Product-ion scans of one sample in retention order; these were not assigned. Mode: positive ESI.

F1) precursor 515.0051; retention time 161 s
104.992,331
186.995,999
268.998,495

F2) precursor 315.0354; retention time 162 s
155.025,40
183.047,43
187.016,189
219.055,76
227.154,37
232.064,39
232.982,185
241.173,44
255.173,94
269.138,78
271.072,38
282.962,999
287.097,45
297.065,344
298.188,89

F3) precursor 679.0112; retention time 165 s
104.992,107
128.953,43
186.995,502
268.998,999

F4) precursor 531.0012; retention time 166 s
104.992,607
120.966,215
120.987,70
123.041,195
128.953,665
133.086,69
137.057,125
144.985,146
181.083,211
186.995,999
195.099,89
197.077,130
202.969,604
203.028,218
203.173,558
209.080,65
211.093,79
223.095,76
226.987,976
237.108,67
241.002,115
253.138,114
255.120,93
257.093,185
264.267,93
264.913,107
267.121,107
268.997,421
269.134,88
284.972,323
285.069,93
285.175,272
313.159,72
325.161,210
339.180,70
367.179,69

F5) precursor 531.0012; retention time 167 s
195.031,34
211.140,48
255.163,51
267.166,36
268.988,89
285.084,41
311.008,36
313.118,39
325.192,39
327.168,32
341.180,91
343.163,30
367.068,373
369.119,31
383.256,42
399.197,55
401.157,91
433.083,39
442.245,32
443.211,139
448.992,508
457.235,47
471.321,109
472.959,999
485.253,30
486.954,613
495.072,44
499.251,39
512.390,42
513.327,130
522.541,41

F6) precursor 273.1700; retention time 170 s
86.100,39
97.090,45
121.120,42
125.013,53
128.046,35
133.138,421
169.059,85
171.053,40
183.203,69
184.935,77
187.030,31
191.062,240
197.830,83
199.205,45
201.206,38
203.162,40
207.185,35
209.846,37
213.074,79
215.263,36
229.235,39
231.161,73
241.151,127
245.236,112
255.284,999
256.319,492

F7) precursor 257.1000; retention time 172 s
131.068,127
159.000,999
169.037,40
183.049,30
195.080,33
197.061,50
211.207,114
213.025,32
215.053,41
225.136,76
239.129,269
240.292,87

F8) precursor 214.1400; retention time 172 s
120.063,9
141.000,39
158.027,30
168.076,19
172.943,8
214.141,999

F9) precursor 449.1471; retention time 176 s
260.991,220
337.023,514
393.085,999
449.141,292

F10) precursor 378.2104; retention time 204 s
97.010,203
99.025,334
101.124,103
109.035,117
110.952,116
112.934,191
114.992,199
123.048,125
131.057,136
136.866,86
138.961,64
153.026,67
155.103,130
157.045,160
165.095,79
169.071,74
171.100,63
183.109,100
231.145,75
248.129,147
265.291,96
287.169,71
315.174,126
318.208,301
320.251,63
322.117,85
325.141,101
332.975,166
334.155,105
342.302,121
343.179,291
346.353,104
348.242,89
359.246,132
360.271,999
361.164,865

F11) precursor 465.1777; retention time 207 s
331.117,39
377.188,30
387.188,639
409.086,324
433.149,999
447.285,50

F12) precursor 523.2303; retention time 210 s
265.115,83
267.280,53
279.039,52
319.137,63
323.244,42
335.062,46
349.250,58
351.252,87
365.164,49
375.179,48
377.228,88
391.272,65
393.254,88
407.345,66
409.274,73
415.760,64
421.188,44
423.183,50
425.091,115
435.297,160
437.321,64
444.448,75
449.289,68
459.247,45
460.318,43
461.302,115
463.111,437
464.054,73
465.171,999
479.181,68
487.271,142
504.458,507
505.222,665
506.325,48
514.000,43
514.604,114

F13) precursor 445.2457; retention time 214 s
109.101,42
123.041,38
157.101,50
159.118,43
165.090,33
181.084,42
209.078,35
253.195,265
271.205,999
313.161,77
399.320,56
409.309,46
427.314,82

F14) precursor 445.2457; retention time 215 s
183.044,37
197.047,48
237.113,41
251.104,44
253.097,127
255.164,47
271.144,801
272.000,40
281.011,35
285.148,39
313.183,56
325.130,48
329.176,78
340.986,42
347.133,53
357.205,43
360.111,38
369.297,39
371.238,40
381.178,35
383.197,36
385.138,235
386.203,35
387.073,49
394.755,39
399.264,330
401.209,59
409.315,212
410.288,38
411.139,38
413.104,48
427.216,999
428.256,440
429.089,208
436.815,37

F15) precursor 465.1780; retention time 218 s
331.154,43
377.193,31
387.182,648
409.112,311
433.157,999
447.287,35

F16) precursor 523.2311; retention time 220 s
265.178,62
279.129,61
281.078,30
295.252,36
335.099,32
337.176,37
347.232,44
371.296,30
379.330,32
391.231,46
393.351,33
409.324,43
415.465,52
419.205,33
423.117,50
435.352,86
443.361,57
449.185,72
458.968,114
461.394,75
463.298,214
465.208,999
469.190,45
477.414,47
479.275,43
487.223,140
493.397,38
504.616,280
505.360,487
505.988,55
514.292,92
514.956,30

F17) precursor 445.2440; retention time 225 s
253.247,97
271.208,999
285.236,31
313.162,32
381.871,34
385.296,61
387.237,53
399.377,179
409.223,147
426.454,37
427.312,513
428.332,162
429.136,113
436.750,33

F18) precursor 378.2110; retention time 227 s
95.053,85
96.931,215
98.947,170
101.065,157
113.017,166
115.079,195
121.120,77
123.061,205
125.040,116
141.137,133
142.041,144
153.060,84
157.023,230
167.173,74
169.016,102
171.130,74
183.118,70
248.225,169
265.015,70
273.213,70
315.179,199
318.098,186
319.050,148
320.125,69
321.036,137
322.139,158
334.131,72
336.328,101
337.121,71
342.284,98
343.234,378
346.297,246
350.301,95
355.189,71
360.164,999
361.137,613

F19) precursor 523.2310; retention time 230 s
265.320,50
279.272,36
295.129,35
349.234,65
351.388,69
393.237,66
409.255,53
411.226,44
423.288,41
425.337,32
435.351,80
449.298,60
458.881,43
461.536,34
463.105,161
465.160,999
477.194,48
479.193,40
487.300,79
504.603,307
505.351,361
514.307,88
514.993,256
517.615,31

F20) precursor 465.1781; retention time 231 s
331.114,46
377.144,30
387.160,645
409.087,389
433.138,999

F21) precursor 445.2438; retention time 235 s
253.186,52
271.249,342
285.159,32
313.371,72
329.289,32
331.305,33
341.099,57
357.435,37
381.324,50
383.369,56
385.335,140
387.159,65
391.302,65
399.296,172
401.393,44
409.367,209
417.329,36
426.358,59
427.340,999
428.312,649
429.163,145
436.858,49

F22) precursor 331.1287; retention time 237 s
83.116,100
101.072,38
169.132,33
174.987,630
181.003,78
227.028,108
231.108,327
275.096,999
285.209,49
295.214,51
303.319,31
312.270,48
313.231,198
314.217,48

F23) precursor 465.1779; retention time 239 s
331.121,43
387.147,648
409.082,345
433.141,999

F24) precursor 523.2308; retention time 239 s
435.178,65
463.182,49
465.126,999
486.881,38
504.602,113
505.499,143

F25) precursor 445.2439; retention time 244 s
137.173,41
151.981,41
159.078,43
181.047,86
183.012,47
197.899,44
222.965,61
239.295,33
247.126,58
257.017,42
285.146,69
291.155,46
297.113,32
301.263,50
313.191,129
325.228,55
329.235,38
333.345,36
335.248,40
365.340,35
373.303,32
382.246,49
383.312,45
385.232,152
386.121,43
387.172,181
389.310,46
391.388,97
399.339,150
401.307,52
403.377,45
409.157,97
427.125,999
428.274,568
429.150,281
436.852,91

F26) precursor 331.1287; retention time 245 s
83.094,85
101.036,34
174.981,660
181.005,68
227.021,100
231.080,313
275.067,999
313.189,110
314.272,41

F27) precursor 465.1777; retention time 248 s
331.211,41
377.171,31
387.255,638
409.160,370
433.227,999

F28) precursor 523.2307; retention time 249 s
435.254,44
463.236,58
465.123,999
479.094,33
487.119,60
504.590,121
505.346,172

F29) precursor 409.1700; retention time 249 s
117.010,12
147.020,6
175.015,9
313.119,29
321.028,11
331.129,181
377.090,172
391.106,8
409.174,999

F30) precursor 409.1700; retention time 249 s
331.156,671
377.114,999
391.305,67

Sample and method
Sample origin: Homo sapiens
Acquired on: LTQ Velos ETD
Sample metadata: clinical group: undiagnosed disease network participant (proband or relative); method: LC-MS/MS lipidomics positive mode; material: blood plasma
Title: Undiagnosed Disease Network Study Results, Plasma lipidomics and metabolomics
